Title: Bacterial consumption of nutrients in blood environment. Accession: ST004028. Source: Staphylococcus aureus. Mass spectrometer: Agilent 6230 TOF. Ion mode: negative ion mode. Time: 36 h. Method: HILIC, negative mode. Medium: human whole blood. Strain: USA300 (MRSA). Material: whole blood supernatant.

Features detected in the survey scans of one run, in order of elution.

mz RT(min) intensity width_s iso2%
194.040 1.95 9.4e3 5 -
72.943 1.95 8.1e3 9 -
690.788 1.95 8.1e3 5 -
195.937 1.95 7.8e3 11 -
772.755 1.95 7.8e3 6 -
450.841 1.95 6.6e3 5 -
576.803 1.95 6.4e3 5 -
597.183 1.95 6.3e3 5 -
190.022 1.97 3.0e4 12 -
652.798 1.97 2.9e4 10 -
352.966 1.97 2.8e4 6 -
216.928 1.97 2.7e4 9 -
198.025 1.97 2.6e4 9 -
219.042 1.97 1.8e4 6 -
380.085 1.97 1.7e4 7 -
468.142 1.97 1.6e4 14 -
625.229 1.97 1.4e4 7 -
370.158 1.97 1.3e4 7 -
456.845 1.97 1.2e4 8 -
160.840 1.97 1.2e4 11 -
385.129 1.97 1.2e4 8 -
356.140 1.97 1.1e4 6 -
162.837 1.97 1.1e4 9 -
570.823 1.97 8.5e3 7 -
112.035 1.97 8.5e3 20 -
523.177 1.97 8.2e3 5 -
75.008 1.97 7.7e3 8 -
607.264 1.98 3.0e4 7 -
348.101 1.98 2.8e4 7 -
1087.020 1.98 2.7e4 7 -
344.063 1.98 2.7e4 7 -
136.028 1.98 2.3e4 9 -
595.272 1.98 1.8e4 9 -
223.045 1.98 1.8e4 8 -
376.059 1.98 1.7e4 8 -
609.280 1.98 1.7e4 7 -
361.117 1.98 1.6e4 7 -
343.976 1.98 1.6e4 8 -
581.249 1.98 1.5e4 5 -
249.970 1.98 1.5e4 26 -
511.301 1.98 1.5e4 4 -
152.007 1.98 1.5e4 12 -
192.945 1.98 1.4e4 8 -
336.021 1.98 1.3e4 7 -
132.028 1.98 1.2e4 10 -
388.112 1.98 1.1e4 6 -
469.125 1.98 1.1e4 6 -
363.108 1.98 1.0e4 7 -
483.268 1.98 9.4e3 4 -
295.050 1.98 9.1e3 4 -
285.072 1.98 9.0e3 8 -
372.076 1.98 7.7e3 6 -
346.078 2.00 3.0e4 6 -
334.048 2.00 2.5e4 14 -
619.287 2.00 2.4e4 4 -
601.210 2.00 1.9e4 12 -
693.252 2.00 1.8e4 8 -
360.057 2.00 1.5e4 5 -
154.961 2.00 1.4e4 4 -
667.237 2.00 1.4e4 10 -
271.058 2.00 1.4e4 9 -
342.043 2.00 1.2e4 16 -
765.211 2.00 1.0e4 6 -
682.338 2.00 9.8e3 13 -
84.976 2.00 9.4e3 105 -
304.054 2.00 8.2e3 8 -
397.115 2.00 6.9e3 9 -
287.051 2.02 2.4e4 6 -
635.873 2.02 2.2e4 5 -
657.855 2.02 2.1e4 5 -
755.833 2.02 1.7e4 5 -
439.083 2.02 1.0e4 9 -
310.004 2.02 9.3e3 15 -
439.166 2.02 7.2e3 10 -
377.075 2.02 6.6e3 6 -
287.995 2.03 3.7e4 19 -
289.000 2.03 2.7e4 13 -
515.914 2.03 1.4e4 6 -
298.028 2.03 1.4e4 13 -
439.016 2.03 1.1e4 12 -
244.062 2.03 1.0e4 14 -
668.230 2.03 6.7e3 5 -
439.919 2.05 3.0e4 20 -
341.945 2.05 2.8e4 15 -
319.960 2.05 2.7e4 15 -
453.034 2.05 1.3e4 11 -
684.892 2.05 1.3e4 15 -
597.286 2.05 1.0e4 16 -
518.231 2.05 6.4e3 12 -
419.939 2.05 6.4e3 9 -
569.253 2.07 3.5e4 14 -
564.933 2.07 3.0e4 13 -
555.236 2.07 2.4e4 11 -
243.966 2.07 2.2e4 15 -
583.268 2.07 2.2e4 13 -
787.926 2.07 1.9e4 11 -
260.044 2.07 1.2e4 8 -
542.955 2.07 1.0e4 10 -
168.018 2.07 9.2e3 4 -
809.910 2.07 8.6e3 10 -
532.245 2.07 8.1e3 20 -
711.927 2.07 7.4e3 9 -
885.908 2.07 7.3e3 5 -
624.327 2.07 6.9e3 15 -
368.980 2.08 1.6e4 12 -
382.093 2.08 1.4e4 7 -
181.966 2.08 9.8e3 10 -
499.244 2.08 8.4e3 18 -
669.966 2.08 7.3e3 7 -
934.926 2.08 6.6e3 7 -
347.997 2.08 6.3e3 5 -
667.966 2.10 3.1e4 10 -
689.948 2.10 2.3e4 10 -
126.003 2.10 2.2e4 10 -
223.985 2.10 1.7e4 9 -
814.963 2.10 1.6e4 8 -
499.051 2.10 1.3e4 4 -
1037.982 2.10 1.3e4 16 -
318.066 2.10 1.2e4 11 -
841.998 2.10 9.1e3 6 -
278.030 2.10 7.1e3 7 -
541.219 2.10 6.9e3 7 -
369.067 2.10 6.5e3 8 -
597.028 2.12 2.8e4 6 -
695.003 2.12 2.7e4 8 -
591.971 2.12 2.4e4 8 -
271.005 2.12 2.4e4 9 -
569.989 2.12 2.4e4 8 -
493.995 2.12 2.1e4 8 -
425.128 2.12 1.7e4 4 -
222.981 2.12 1.7e4 9 -
820.019 2.12 1.6e4 6 -
912.943 2.12 1.5e4 9 -
436.179 2.12 1.4e4 12 -
792.981 2.12 1.3e4 8 -
79.957 2.12 1.2e4 18 -
716.984 2.12 1.2e4 6 -
939.977 2.12 1.2e4 7 -
722.040 2.12 9.5e3 6 -
368.077 2.12 9.0e3 6 -
917.995 2.12 7.9e3 5 -
599.025 2.12 7.0e3 4 -
697.000 2.12 6.9e3 5 -
836.947 2.12 6.8e3 6 -
1045.011 2.12 6.6e3 4 -
945.029 2.12 6.3e3 5 -
466.957 2.13 2.3e4 12 -
276.041 2.13 1.6e4 7 -
190.027 2.13 1.4e4 14 -
619.007 2.13 1.4e4 6 -
303.054 2.13 1.3e4 5 -
613.957 2.13 7.8e3 5 -
422.162 2.13 7.4e3 7 -
413.075 2.13 7.3e3 10 -
1158.989 2.13 6.7e3 26 -
1092.046 2.13 6.7e3 59 -
225.019 2.13 6.5e3 5 -
151.025 2.15 2.0e4 12 -
515.026 2.15 1.4e4 8 -
214.016 2.15 1.2e4 28 -
339.033 2.15 9.3e3 7 -
451.182 2.15 7.8e3 10 -
375.038 2.15 7.6e3 8 -
371.050 2.15 6.6e3 8 -
296.036 2.15 6.6e3 5 -
300.030 2.15 6.4e3 13 -
187.005 2.17 2.4e4 11 -
204.991 2.17 2.3e4 9 -
449.185 2.17 2.2e4 12 -
136.883 2.17 2.0e4 7 -
345.061 2.17 1.6e4 13 -
319.055 2.17 1.5e4 11 -
294.027 2.17 1.4e4 5 -
450.194 2.17 1.4e4 14 -
377.067 2.17 1.4e4 11 -
360.057 2.17 1.3e4 11 -
303.050 2.17 1.3e4 7 -
573.261 2.17 1.2e4 10 -
333.063 2.17 1.1e4 8 -
247.069 2.17 1.1e4 8 -
252.019 2.17 9.7e3 11 -
635.045 2.17 9.4e3 7 -
334.108 2.17 9.4e3 10 -
317.054 2.17 9.2e3 7 -
373.063 2.17 8.0e3 27 -
488.955 2.17 8.0e3 10 -
545.220 2.17 7.6e3 4 -
613.010 2.17 7.3e3 7 -
907.889 2.17 7.1e3 9 -
418.069 2.17 7.0e3 12 -
347.080 2.18 2.7e4 10 -
487.989 2.18 2.1e4 12 -
559.245 2.18 1.6e4 8 -
607.948 2.18 1.4e4 8 -
586.916 2.18 1.1e4 13 -
361.037 2.18 9.9e3 7 -
485.224 2.18 9.0e3 18 -
411.996 2.18 9.0e3 11 -
235.992 2.18 8.5e3 16 -
349.063 2.18 8.0e3 14 -
380.052 2.18 7.9e3 6 -
509.972 2.18 7.8e3 9 -
642.294 2.18 7.4e3 13 -
639.308 2.18 7.3e3 11 -
830.944 2.18 6.3e3 6 -
263.016 2.20 2.4e4 31 -
424.063 2.20 1.6e4 7 -
361.122 2.20 1.2e4 34 -
281.012 2.20 1.1e4 8 -
782.872 2.20 9.9e3 14 -
283.052 2.20 8.5e3 11 -
705.928 2.20 7.7e3 7 -
380.057 2.20 7.3e3 11 -
460.951 2.22 3.0e4 11 -
519.255 2.22 2.4e4 17 -
111.003 2.22 1.8e4 12 -
275.024 2.22 1.4e4 6 -
559.878 2.22 1.4e4 12 -
377.073 2.22 1.2e4 12 -
363.969 2.22 1.2e4 16 -
286.983 2.22 9.0e3 10 -
146.031 2.22 7.6e3 15 -
283.047 2.22 7.5e3 11 -
515.237 2.22 7.3e3 8 -
610.312 2.22 6.9e3 14 -
580.909 2.23 2.9e4 9 -
635.873 2.23 1.5e4 8 -
230.014 2.23 1.5e4 15 -
354.010 2.23 1.3e4 12 -
482.933 2.23 1.3e4 8 -
294.024 2.23 1.2e4 7 -
145.922 2.23 1.1e4 83 -
461.906 2.23 1.1e4 11 -
278.033 2.23 9.7e3 18 -
700.869 2.23 9.1e3 6 -
678.888 2.23 8.6e3 6 -
115.919 2.23 8.3e3 24 -
387.072 2.23 7.3e3 12 -
196.036 2.23 7.2e3 11 -
259.001 2.23 7.0e3 9 -
880.851 2.23 6.8e3 4 -
657.855 2.25 2.2e4 10 -
256.031 2.25 1.9e4 11 -
455.120 2.25 1.0e4 36 -
679.837 2.25 9.1e3 8 -
321.035 2.25 8.1e3 8 -
777.815 2.25 7.6e3 9 -
336.060 2.27 1.5e4 11 -
755.834 2.27 1.2e4 11 -
426.127 2.27 1.2e4 8 -
305.054 2.27 1.1e4 14 -
125.928 2.27 9.4e3 137 -
320.079 2.27 7.9e3 7 -
114.931 2.27 7.2e3 19 -
383.091 2.27 6.9e3 13 -
479.022 2.27 6.6e3 7 -
427.100 2.27 6.5e3 10 -
136.880 2.28 2.0e4 19 -
503.191 2.28 1.7e4 9 -
640.320 2.28 1.4e4 14 -
654.333 2.28 1.3e4 13 -
439.084 2.28 1.3e4 7 -
371.038 2.28 1.2e4 9 -
381.045 2.28 1.1e4 7 -
367.097 2.28 9.6e3 16 -
515.160 2.28 9.6e3 26 -
232.932 2.28 8.4e3 16 -
502.166 2.28 7.2e3 6 -
70.946 2.28 6.7e3 8 -
94.924 2.28 6.5e3 10 -
238.985 2.30 1.2e4 22 -
318.076 2.30 1.1e4 7 -
196.041 2.30 9.2e3 6 -
202.092 2.30 8.8e3 14 -
156.923 2.30 7.6e3 13 -
641.313 2.30 7.1e3 9 -
378.074 2.30 6.7e3 6 -
464.312 2.32 2.3e4 9 -
242.049 2.32 2.0e4 13 -
256.917 2.32 1.7e4 33 -
441.103 2.32 1.6e4 13 -
326.037 2.32 1.4e4 7 -
249.966 2.32 1.3e4 26 -
455.113 2.32 1.0e4 27 -
656.300 2.32 8.8e3 11 -
116.957 2.32 8.5e3 29 -
343.023 2.32 8.4e3 18 -
213.925 2.32 6.9e3 11 -
562.289 2.33 3.2e4 9 -
225.059 2.33 2.7e4 7 -
238.067 2.33 1.3e4 7 -
195.935 2.33 1.2e4 14 -
213.011 2.33 1.2e4 8 -
626.303 2.33 1.1e4 13 -
223.041 2.33 1.1e4 7 -
388.066 2.33 1.1e4 18 -
284.973 2.33 1.0e4 15 -
378.918 2.33 9.0e3 31 -
670.307 2.33 8.1e3 15 -
669.316 2.33 7.3e3 7 -
564.266 2.33 7.3e3 16 -
758.246 2.33 7.2e3 4 -
521.227 2.35 3.5e4 20 -
453.193 2.35 2.3e4 11 -
535.234 2.35 2.3e4 10 -
560.270 2.35 1.9e4 7 -
282.971 2.35 1.9e4 13 -
239.979 2.35 1.3e4 5 -
312.052 2.35 1.2e4 10 -
250.057 2.35 1.2e4 11 -
674.781 2.35 7.9e3 12 -
616.275 2.35 7.5e3 10 -
533.216 2.35 7.4e3 10 -
462.296 2.37 1.4e4 7 -
252.908 2.37 1.3e4 12 -
1065.927 2.37 1.2e4 131 -
769.109 2.37 1.1e4 11 -
671.131 2.37 7.7e3 9 -
1038.018 2.37 7.2e3 9 -
192.947 2.38 1.7e4 4 -
571.127 2.38 1.0e4 7 -
649.152 2.38 8.3e3 9 -
442.087 2.40 2.5e4 13 -
391.875 2.40 6.7e3 27 -
524.271 2.40 6.3e3 5 -
436.281 2.42 2.3e4 9 -
541.289 2.42 1.9e4 10 -
220.946 2.42 8.6e3 11 -
418.073 2.42 7.9e3 10 -
622.256 2.42 7.7e3 17 -
259.950 2.42 6.5e3 20 -
534.258 2.43 3.1e4 11 -
555.306 2.43 1.5e4 14 -
549.240 2.43 1.2e4 35 -
522.230 2.43 9.8e3 5 -
730.215 2.43 9.8e3 8 -
850.172 2.43 7.5e3 6 -
509.208 2.45 1.3e4 26 -
439.086 2.45 1.0e4 7 -
632.239 2.45 9.2e3 4 -
325.018 2.45 8.2e3 13 -
507.215 2.47 2.8e4 9 -
500.275 2.47 2.7e4 10 -
210.041 2.47 2.3e4 19 -
366.963 2.47 1.9e4 29 -
254.063 2.47 1.5e4 10 -
412.146 2.47 1.4e4 31 -
914.165 2.47 1.2e4 11 -
676.262 2.47 1.2e4 11 -
696.233 2.47 1.2e4 12 -
547.129 2.47 1.1e4 20 -
421.134 2.47 9.9e3 5 -
367.104 2.47 9.9e3 47 -
536.234 2.47 9.4e3 27 -
361.017 2.47 8.8e3 23 -
1014.153 2.47 8.8e3 10 -
523.232 2.47 8.7e3 9 -
1112.130 2.47 8.5e3 8 -
220.950 2.47 8.5e3 27 -
459.120 2.47 7.9e3 6 -
438.981 2.47 7.4e3 23 -
698.249 2.47 6.9e3 8 -
323.163 2.47 6.8e3 57 -
295.128 2.47 6.4e3 23 -
457.118 2.48 2.1e4 24 -
499.166 2.48 1.9e4 25 -
326.031 2.48 1.8e4 93 -
774.238 2.48 1.6e4 11 -
597.153 2.48 1.4e4 16 -
545.140 2.48 1.3e4 22 -
796.221 2.48 1.2e4 10 -
1012.140 2.48 1.1e4 11 -
163.021 2.48 9.5e3 14 -
501.270 2.48 9.3e3 12 -
251.058 2.48 9.1e3 20 -
261.026 2.48 8.7e3 11 -
816.189 2.48 8.6e3 10 -
334.070 2.48 8.3e3 21 -
236.092 2.48 8.1e3 33 -
454.114 2.48 8.0e3 8 -
72.992 2.48 6.7e3 25 -
212.021 2.50 3.7e4 80 -
480.307 2.50 3.1e4 12 -
308.019 2.50 3.0e4 14 -
391.105 2.50 3.0e4 12 -
268.985 2.50 2.6e4 42 -
475.226 2.50 2.2e4 10 -
213.008 2.50 1.7e4 28 -
461.212 2.50 1.6e4 14 -
794.207 2.50 1.6e4 10 -
252.019 2.50 1.6e4 38 -
1055.887 2.50 1.4e4 129 -
894.196 2.50 1.3e4 10 -
563.129 2.50 1.2e4 22 -
452.110 2.50 1.2e4 17 -
239.054 2.50 9.6e3 8 -
1132.097 2.50 8.3e3 8 -
992.170 2.50 8.2e3 8 -
643.101 2.50 8.2e3 18 -
200.035 2.50 8.1e3 8 -
